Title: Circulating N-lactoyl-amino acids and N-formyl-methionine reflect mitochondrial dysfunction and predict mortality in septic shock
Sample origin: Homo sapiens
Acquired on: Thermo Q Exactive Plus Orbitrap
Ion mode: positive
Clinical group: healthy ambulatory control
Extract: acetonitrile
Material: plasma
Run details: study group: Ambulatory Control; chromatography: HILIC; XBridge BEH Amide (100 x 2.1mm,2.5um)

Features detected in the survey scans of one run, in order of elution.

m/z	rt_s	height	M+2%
160.097	146	5.6e5	-
416.316	146	2.8e5	-
104.992	146	1.0e5	-
532.280	146	9.0e4	-
168.113	146	8.3e4	-
133.065	146	6.4e4	-
251.077	146	6.0e4	-
176.070	146	4.4e4	-
454.292	147	6.9e5	5
107.049	147	3.5e5	-
516.305	147	2.9e5	-
452.277	147	2.4e5	-
490.290	147	1.7e5	-
129.066	147	1.5e5	-
274.183	147	1.2e5	-
238.107	147	1.1e5	-
524.275	147	8.5e4	-
148.097	147	6.7e4	-
277.118	147	6.3e4	-
264.169	147	5.9e4	-
279.170	147	4.7e4	-
147.076	147	4.2e4	-
264.245	147	4.2e4	-
309.180	147	4.1e4	-
217.159	147	3.7e4	-
235.173	147	3.7e4	-
265.194	148	3.5e5	-
500.275	148	3.4e5	-
109.032	148	3.4e5	-
440.277	148	9.3e4	-
597.286	148	8.3e4	-
182.078	148	6.3e4	-
506.263	148	6.0e4	-
168.065	148	5.1e4	-
263.188	148	4.2e4	-
178.035	148	3.8e4	-
372.165	148	3.6e4	-
476.276	150	1.5e5	-
129.102	150	1.1e5	-
278.174	150	6.7e4	-
81.070	150	5.5e4	-
107.049	151	3.5e5	-
201.127	151	8.9e4	-
522.256	151	3.9e4	-
121.065	151	3.9e4	-
264.181	152	5.3e5	-
120.056	152	6.5e4	-
516.249	152	5.9e4	-
167.056	153	7.1e4	-
114.091	154	4.6e5	-
388.305	154	1.5e5	-
96.044	154	8.4e4	-
101.071	154	5.5e4	-
308.222	154	4.1e4	-
312.217	156	5.2e5	-
102.066	156	4.4e5	-
418.244	156	3.8e5	-
302.232	156	3.4e5	-
386.290	156	2.1e5	-
433.314	156	1.8e5	-
336.216	156	1.1e5	-
533.325	156	1.1e5	-
234.043	156	8.8e4	-
384.274	156	7.3e4	-
367.209	156	7.3e4	-
208.097	156	6.8e4	-
120.081	156	6.3e4	-
85.028	156	5.1e4	-
330.227	156	4.4e4	-
452.327	156	3.7e4	-
137.060	156	3.6e4	-
121.072	157	9.4e5	-
172.040	157	7.6e5	5
526.264	157	5.1e4	-
283.140	157	4.6e4	-
361.243	157	3.8e4	-
188.014	158	4.9e4	-
113.071	159	8.7e4	-
171.088	159	8.5e4	-
140.068	159	4.1e4	-
191.017	159	4.0e4	-
208.111	159	3.8e4	-
86.060	161	4.0e5	-
199.082	161	3.5e5	-
150.058	161	2.6e5	-
360.239	161	1.9e5	-
232.064	161	7.1e4	-
291.252	161	6.1e4	-
237.038	161	5.6e4	-
307.263	161	4.6e4	-
180.088	161	4.2e4	-
301.220	161	4.1e4	-
116.071	163	6.1e5	-
211.119	163	9.1e4	-
267.077	163	7.5e4	-
359.262	163	4.4e4	-
290.230	163	4.1e4	-
434.317	163	3.7e4	-
450.321	164	7.5e5	-
432.310	164	6.3e5	-
